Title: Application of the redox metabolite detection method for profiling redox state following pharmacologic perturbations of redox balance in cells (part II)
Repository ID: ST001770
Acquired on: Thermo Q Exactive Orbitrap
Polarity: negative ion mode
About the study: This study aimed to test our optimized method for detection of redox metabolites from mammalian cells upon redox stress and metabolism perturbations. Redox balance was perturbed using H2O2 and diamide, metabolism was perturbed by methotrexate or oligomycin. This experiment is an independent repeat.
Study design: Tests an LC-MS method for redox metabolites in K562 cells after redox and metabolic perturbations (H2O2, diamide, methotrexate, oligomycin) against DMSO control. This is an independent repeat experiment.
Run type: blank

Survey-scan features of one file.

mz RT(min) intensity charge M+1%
379.065 0.06 3.9e4 - -
328.168 0.06 2.4e4 - -
231.176 0.08 3.6e4 - -
245.104 0.08 2.6e4 - -
231.088 0.08 2.5e4 - -
150.963 0.11 3.6e4 - -
280.237 0.13 2.8e4 - -
290.029 0.13 3.4e4 - -
236.125 0.13 3.4e4 - -
243.124 0.13 3.3e4 - -
188.093 0.13 3.3e4 - -
116.043 0.13 3.2e4 - -
242.104 0.13 3.1e4 - -
280.207 0.13 2.5e4 - -
221.150 0.13 2.4e4 - -
506.833 0.13 2.2e4 - -
327.985 0.13 2.1e4 - -
244.986 0.16 3.7e4 - -
227.093 0.16 3.6e4 - -
144.067 0.16 3.1e4 - -
243.088 0.16 3.0e4 - -
311.134 0.16 2.3e4 - -
341.271 0.16 2.2e4 - -
250.026 0.16 2.1e4 - -
279.128 0.18 2.6e4 - -
186.114 0.18 3.9e4 - -
237.150 0.18 3.6e4 - -
213.114 0.18 3.5e4 - -
137.987 0.18 3.4e4 - -
324.989 0.18 3.2e4 - -
492.870 0.18 2.8e4 - -
547.961 0.18 2.7e4 - -
366.845 0.18 2.7e4 - -
270.101 0.18 2.7e4 - -
497.965 0.18 2.6e4 - -
383.193 0.18 2.6e4 - -
239.165 0.18 2.4e4 - -
305.213 0.18 2.2e4 - -
199.062 0.21 3.8e4 - -
223.077 0.21 3.8e4 - -
283.192 0.21 3.4e4 - -
485.157 0.21 3.2e4 - -
523.098 0.21 3.0e4 - -
251.096 0.21 3.0e4 - -
396.146 0.21 3.0e4 - -
229.108 0.21 3.0e4 - -
93.019 0.21 2.9e4 - -
381.136 0.21 2.8e4 - -
328.169 0.21 2.7e4 - -
551.128 0.21 2.6e4 - -
410.161 0.21 2.5e4 - -
427.220 0.21 2.2e4 - -
411.971 0.21 2.2e4 - -
403.084 0.21 2.2e4 - -
431.230 0.21 2.2e4 - -
469.285 0.23 3.8e4 - -
123.009 0.23 3.8e4 - -
269.122 0.23 3.7e4 - -
243.160 0.23 3.6e4 - -
298.247 0.23 3.6e4 - -
401.131 0.23 3.6e4 - -
371.113 0.23 3.6e4 - -
283.155 0.23 3.5e4 - -
445.164 0.23 3.4e4 - -
457.266 0.23 3.4e4 - -
423.222 0.23 3.2e4 - -
410.172 0.23 3.2e4 - -
257.240 0.23 3.2e4 - -
216.934 0.23 3.2e4 - -
313.202 0.23 3.1e4 - -
236.105 0.23 3.0e4 - -
381.204 0.23 2.9e4 - -
439.274 0.23 2.8e4 - -
234.150 0.23 2.6e4 - -
281.176 0.23 2.5e4 - -
275.169 0.23 2.4e4 - -
286.969 0.25 3.0e4 - -
577.107 0.25 3.2e4 - -
247.119 0.25 3.0e4 - -
443.110 0.25 3.0e4 - -
227.208 0.25 2.8e4 - -
338.188 0.25 2.7e4 - -
411.242 0.25 2.7e4 - -
252.073 0.25 2.3e4 - -
411.106 0.25 2.3e4 - -
327.985 0.28 3.2e4 - -
268.925 0.28 3.1e4 - -
225.113 0.28 2.6e4 - -
264.899 0.28 2.6e4 - -
257.038 0.28 2.6e4 - -
241.109 0.28 2.4e4 - -
231.176 0.30 3.8e4 - -
297.280 0.30 3.2e4 - -
260.880 0.30 2.8e4 - -
375.276 0.30 2.6e4 - -
529.305 0.32 3.4e4 - -
227.093 0.33 3.9e4 - -
353.180 0.33 3.7e4 - -
342.285 0.33 3.7e4 - -
224.060 0.33 3.6e4 - -
339.180 0.33 3.6e4 - -
281.161 0.33 3.3e4 - -
323.524 0.33 3.2e4 - -
332.676 0.33 3.2e4 - -
221.150 0.33 2.9e4 - -
285.134 0.33 2.9e4 - -
395.248 0.33 2.9e4 - -
255.160 0.33 2.9e4 - -
387.185 0.33 2.8e4 - -
241.057 0.33 2.7e4 - -
563.091 0.33 2.7e4 - -
251.114 0.33 2.6e4 - -
406.318 0.33 2.5e4 - -
350.126 0.33 2.4e4 - -
391.022 0.33 2.3e4 - -
250.026 0.35 3.9e4 - -
299.027 0.35 3.9e4 - -
465.305 0.35 3.6e4 - -
435.144 0.35 3.0e4 - -
573.332 0.35 2.9e4 - -
369.302 0.35 2.9e4 - -
279.127 0.35 2.7e4 - -
497.964 0.35 2.6e4 - -
283.192 0.35 2.5e4 - -
426.287 0.35 2.5e4 - -
355.250 0.35 2.3e4 - -
224.028 0.35 2.3e4 - -
253.093 0.35 2.3e4 - -
313.202 0.37 3.2e4 - -
325.148 0.38 3.9e4 - -
257.240 0.38 3.9e4 - -
373.064 0.38 3.9e4 - -
316.026 0.38 3.8e4 - -
246.898 0.38 3.6e4 - -
227.165 0.38 3.3e4 - -
257.176 0.38 3.1e4 - -
311.296 0.38 3.1e4 - -
285.127 0.38 3.0e4 - -
311.134 0.38 2.9e4 - -
382.236 0.38 2.8e4 - -
401.131 0.38 2.7e4 - -
255.590 0.38 2.6e4 - -
251.096 0.38 2.6e4 - -
328.168 0.38 2.5e4 - -
241.574 0.40 2.7e4 - -
442.257 0.40 3.9e4 - -
132.030 0.40 3.8e4 - -
298.247 0.40 3.5e4 - -
249.083 0.40 3.4e4 - -
285.171 0.40 3.0e4 - -
275.150 0.40 3.0e4 - -
349.130 0.40 2.9e4 - -
457.266 0.40 2.9e4 - -
270.101 0.40 2.9e4 - -
250.152 0.40 2.9e4 - -
328.193 0.40 2.8e4 - -
251.129 0.40 2.6e4 - -
490.874 0.40 2.6e4 - -
375.276 0.40 2.3e4 - -
399.067 0.40 2.2e4 - -
337.331 0.43 3.6e4 - -
338.209 0.43 3.5e4 - -
381.247 0.43 3.4e4 - -
267.153 0.43 3.4e4 - -
346.901 0.43 2.9e4 - -
103.004 0.43 2.8e4 - -
283.257 0.43 2.7e4 - -
449.159 0.43 2.6e4 - -
366.845 0.43 2.5e4 - -
263.166 0.43 2.4e4 - -
242.104 0.43 2.4e4 - -
355.866 0.43 2.3e4 - -
577.107 0.43 2.3e4 - -
319.177 0.43 2.3e4 - -
425.104 0.43 2.3e4 - -
255.160 0.43 2.2e4 - -
116.935 0.45 3.8e4 - -
514.325 0.45 3.7e4 - -
213.143 0.45 3.7e4 - -
222.915 0.45 3.6e4 - -
240.144 0.45 3.3e4 - -
397.345 0.45 3.0e4 - -
255.124 0.45 2.7e4 - -
236.079 0.45 2.6e4 - -
397.070 0.45 2.3e4 - -
509.297 0.45 2.3e4 - -
415.234 0.48 3.9e4 - -
365.237 0.48 3.6e4 - -
133.945 0.48 3.1e4 - -
237.186 0.48 3.0e4 - -
468.986 0.48 3.0e4 - -
373.046 0.48 2.9e4 - -
322.178 0.48 2.8e4 - -
411.105 0.48 2.7e4 - -
597.002 0.48 2.6e4 - -
231.176 0.48 2.6e4 - -
253.093 0.48 2.6e4 - -
279.127 0.48 2.5e4 - -
396.146 0.48 2.5e4 - -
366.941 0.48 2.4e4 - -
